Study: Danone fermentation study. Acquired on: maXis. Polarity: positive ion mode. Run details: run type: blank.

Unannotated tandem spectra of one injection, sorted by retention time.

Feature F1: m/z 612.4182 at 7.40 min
101.0969: 11 | 117.0910: 17 | 175.1224: 10 | 177.1145: 10 | 184.8824: 10 | 282.2688: 9 | 337.1010: 13 | 415.8635: 14 | 492.9272: 9 | 511.2829: 10 | 530.2839: 11 | 601.4250: 17 | 609.9476: 21 | 612.4116: 100

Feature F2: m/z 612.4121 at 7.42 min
117.0914: 9 | 186.0993: 9 | 186.1276: 7 | 215.1451: 7 | 314.1954: 8 | 315.0081: 10 | 389.2457: 8 | 390.2483: 7 | 466.2476: 8 | 538.4407: 10 | 545.6231: 9 | 546.9203: 8 | 610.4425: 22 | 612.4144: 100

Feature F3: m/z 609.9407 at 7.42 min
117.0900: 63 | 118.0918: 70 | 197.1198: 57 | 249.0073: 50 | 271.1508: 46 | 296.1267: 54 | 337.1054: 57 | 366.1423: 54 | 386.7806: 48 | 399.3596: 50 | 412.3572: 50 | 456.9996: 67 | 601.4222: 70 | 609.9440: 100

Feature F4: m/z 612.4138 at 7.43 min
99.0750: 4 | 115.0749: 5 | 117.0898: 5 | 186.1227: 8 | 213.1081: 5 | 215.1439: 8 | 283.2637: 4 | 338.1157: 6 | 394.3098: 5 | 424.7783: 4 | 458.9064: 5 | 609.9280: 15 | 610.5660: 5 | 612.4148: 100

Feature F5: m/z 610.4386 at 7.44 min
99.0786: 38 | 117.0910: 100 | 146.1099: 51 | 172.9108: 34 | 215.1471: 58 | 254.8961: 42 | 267.1471: 38 | 273.1981: 70 | 301.2886: 42 | 337.1091: 48 | 389.7674: 35 | 440.3578: 34 | 572.9813: 70 | 573.8593: 52

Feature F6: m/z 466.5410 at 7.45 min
112.0858: 3 | 141.1636: 2 | 158.1280: 3 | 214.2486: 4 | 239.1476: 2 | 249.0931: 2 | 337.1080: 2 | 363.0206: 3 | 375.3079: 2 | 423.8137: 2 | 436.9528: 2 | 461.2695: 2 | 463.2731: 2 | 466.5343: 100

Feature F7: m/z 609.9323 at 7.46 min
101.0934: 42 | 117.0887: 100 | 154.9849: 46 | 175.1299: 80 | 186.1207: 42 | 226.9504: 55 | 232.0959: 35 | 233.1774: 40 | 247.1382: 45 | 289.1001: 46 | 337.1089: 51 | 366.1113: 43 | 449.2390: 43 | 558.5189: 40

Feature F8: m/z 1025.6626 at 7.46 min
87.0394: 7 | 318.8650: 6 | 337.0939: 9 | 365.1406: 9 | 438.7305: 7 | 614.3985: 7 | 667.8665: 6 | 714.8580: 6 | 840.6564: 6 | 852.8702: 6 | 985.6094: 5 | 1021.7173: 18 | 1022.7225: 7 | 1025.6584: 100

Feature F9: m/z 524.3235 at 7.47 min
90.0650: 9 | 121.0283: 6 | 126.0964: 7 | 228.8995: 6 | 270.3116: 11 | 272.1487: 6 | 309.1959: 7 | 429.2724: 6 | 496.8277: 7 | 521.4224: 9 | 522.5206: 6 | 522.6008: 100 | 522.7072: 6 | 524.3237: 70

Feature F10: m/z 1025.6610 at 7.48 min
87.0432: 11 | 197.1200: 5 | 388.1877: 3 | 408.9618: 3 | 433.8918: 3 | 564.6653: 3 | 716.3793: 3 | 790.5234: 4 | 805.5292: 3 | 979.6613: 9 | 980.6579: 8 | 1021.7169: 17 | 1022.7164: 5 | 1025.6672: 100

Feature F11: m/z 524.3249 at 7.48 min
87.0233: 6 | 150.0614: 4 | 213.1078: 4 | 246.8413: 5 | 287.2162: 4 | 337.1020: 4 | 425.9813: 7 | 513.3261: 6 | 520.5698: 6 | 521.2160: 5 | 522.3456: 6 | 522.5190: 4 | 522.5988: 100 | 524.3215: 63

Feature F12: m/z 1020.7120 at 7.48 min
87.0441: 51 | 203.1252: 60 | 262.1653: 26 | 275.0878: 35 | 337.1080: 30 | 348.8800: 23 | 367.2433: 23 | 763.4619: 30 | 939.9286: 28 | 947.8120: 23 | 958.2200: 30 | 979.6649: 43 | 980.7069: 42 | 1020.7045: 100

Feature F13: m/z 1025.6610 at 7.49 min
87.0421: 4 | 101.0696: 3 | 160.8253: 3 | 164.9303: 5 | 337.0983: 3 | 365.1385: 6 | 735.1508: 3 | 979.6606: 8 | 980.6133: 3 | 980.6526: 5 | 1021.7125: 7 | 1022.7200: 4 | 1023.7299: 3 | 1025.6583: 100

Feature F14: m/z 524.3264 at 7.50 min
87.0419: 14 | 142.9504: 8 | 149.9857: 9 | 168.0290: 6 | 169.0878: 6 | 203.0970: 8 | 204.9253: 7 | 241.1935: 7 | 311.2940: 11 | 337.1036: 18 | 365.2059: 11 | 505.3348: 7 | 522.5976: 98 | 524.3246: 100

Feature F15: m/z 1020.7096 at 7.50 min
87.0433: 50 | 283.1209: 13 | 352.0198: 12 | 367.1500: 14 | 377.8166: 16 | 390.8015: 17 | 397.2657: 15 | 602.7406: 12 | 761.5966: 14 | 860.2271: 13 | 921.6111: 14 | 941.6041: 18 | 979.6664: 12 | 1020.7063: 100

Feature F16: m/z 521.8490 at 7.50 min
81.0299: 65 | 87.0401: 49 | 93.0707: 51 | 95.0857: 71 | 126.0539: 58 | 203.1323: 45 | 241.1220: 100 | 270.2003: 49 | 333.2391: 47 | 401.3108: 51 | 457.2008: 40 | 477.8640: 44 | 501.3237: 40 | 519.2672: 69

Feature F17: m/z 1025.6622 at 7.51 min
101.0948: 4 | 123.1050: 11 | 142.9492: 4 | 253.8745: 5 | 337.1100: 4 | 414.1526: 6 | 430.2663: 5 | 963.6047: 5 | 979.6602: 7 | 981.6291: 5 | 981.6697: 5 | 1021.7134: 6 | 1023.7008: 6 | 1025.6649: 100

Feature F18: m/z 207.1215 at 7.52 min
83.0564: 2 | 84.0426: 6 | 105.0306: 5 | 105.0481: 3 | 124.0853: 17 | 125.0872: 2 | 146.0618: 3 | 148.0855: 18 | 165.1140: 35 | 166.0904: 7 | 166.1196: 4 | 207.1236: 100

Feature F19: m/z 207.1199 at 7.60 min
83.0599: 29 | 84.0395: 19 | 105.0307: 10 | 124.0898: 17 | 125.0699: 14 | 148.0869: 56 | 149.0938: 11 | 150.0657: 11 | 165.0936: 36 | 165.1160: 100 | 166.0959: 37 | 173.1402: 8

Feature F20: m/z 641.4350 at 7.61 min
117.0919: 11 | 186.1261: 6 | 186.9179: 4 | 194.9899: 4 | 211.1156: 4 | 215.1462: 14 | 273.1902: 13 | 273.6940: 7 | 311.2667: 6 | 518.2051: 8 | 586.6101: 5 | 638.9637: 21 | 639.4417: 6 | 641.4310: 100

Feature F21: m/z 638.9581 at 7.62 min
115.0791: 36 | 117.0886: 100 | 158.9804: 29 | 186.1236: 33 | 208.9670: 29 | 215.1391: 31 | 222.8706: 37 | 228.0735: 27 | 233.1752: 48 | 292.9030: 28 | 400.1657: 29 | 618.8005: 38 | 636.4187: 29 | 638.9536: 45

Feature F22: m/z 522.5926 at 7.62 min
87.0434: 13 | 89.0571: 4 | 102.0609: 7 | 162.9187: 5 | 164.9204: 4 | 194.9734: 6 | 236.1592: 6 | 285.1123: 5 | 317.1367: 5 | 337.1097: 6 | 442.7416: 6 | 482.5191: 8 | 483.9435: 6 | 522.5947: 100

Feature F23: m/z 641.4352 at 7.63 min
117.0935: 9 | 186.1262: 5 | 215.1430: 5 | 244.1647: 8 | 273.1862: 5 | 337.1094: 8 | 389.0869: 4 | 395.0729: 6 | 484.9558: 6 | 630.4553: 7 | 630.9260: 7 | 638.6093: 6 | 638.9673: 7 | 641.4321: 100

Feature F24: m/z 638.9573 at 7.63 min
157.1103: 72 | 161.0655: 46 | 175.1341: 55 | 212.0574: 54 | 217.0905: 49 | 244.1690: 61 | 245.1739: 49 | 303.1647: 45 | 311.2817: 51 | 332.2306: 51 | 337.0984: 100 | 368.1574: 49 | 414.9832: 49 | 631.2457: 51

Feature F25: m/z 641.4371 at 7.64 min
163.8239: 6 | 187.0394: 5 | 214.7926: 5 | 215.1401: 10 | 244.1622: 9 | 283.2755: 5 | 296.3434: 6 | 504.2446: 5 | 505.3328: 5 | 561.3561: 6 | 638.9559: 7 | 639.4532: 5 | 639.6235: 6 | 641.4330: 100

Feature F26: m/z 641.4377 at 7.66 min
87.0351: 6 | 117.0897: 7 | 175.1300: 8 | 186.1222: 11 | 215.1437: 6 | 233.1741: 4 | 283.2705: 4 | 311.3004: 5 | 346.7984: 5 | 486.9614: 5 | 580.1444: 4 | 638.6036: 6 | 639.4581: 8 | 641.4390: 100

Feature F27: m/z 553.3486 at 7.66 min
87.0425: 40 | 89.0575: 6 | 133.0887: 6 | 145.0872: 8 | 149.0549: 6 | 298.3615: 7 | 299.0613: 6 | 337.1116: 15 | 338.1072: 10 | 371.0325: 8 | 550.6226: 40 | 550.8702: 20 | 551.6291: 12 | 553.3440: 100

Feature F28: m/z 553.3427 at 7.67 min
87.0416: 18 | 125.1019: 7 | 133.0877: 9 | 145.0809: 10 | 164.9271: 6 | 229.1417: 6 | 320.1991: 8 | 337.0917: 6 | 338.1003: 6 | 531.3056: 6 | 550.6323: 21 | 550.9084: 7 | 551.6275: 25 | 553.3459: 100

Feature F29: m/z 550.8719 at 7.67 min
87.0429: 47 | 145.0838: 32 | 164.1555: 25 | 200.1202: 84 | 226.8815: 27 | 287.1926: 25 | 337.1037: 100 | 338.1085: 27 | 339.1104: 26 | 354.8920: 27 | 359.2012: 30 | 470.0731: 36 | 484.9541: 28 | 530.3390: 31

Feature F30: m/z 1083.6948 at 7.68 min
87.0491: 6 | 121.0388: 6 | 262.2573: 4 | 337.1133: 5 | 351.2305: 4 | 365.1369: 4 | 488.8973: 4 | 1037.6884: 7 | 1038.7137: 5 | 1039.6936: 5 | 1040.5776: 4 | 1079.7579: 22 | 1080.7668: 7 | 1083.7015: 100
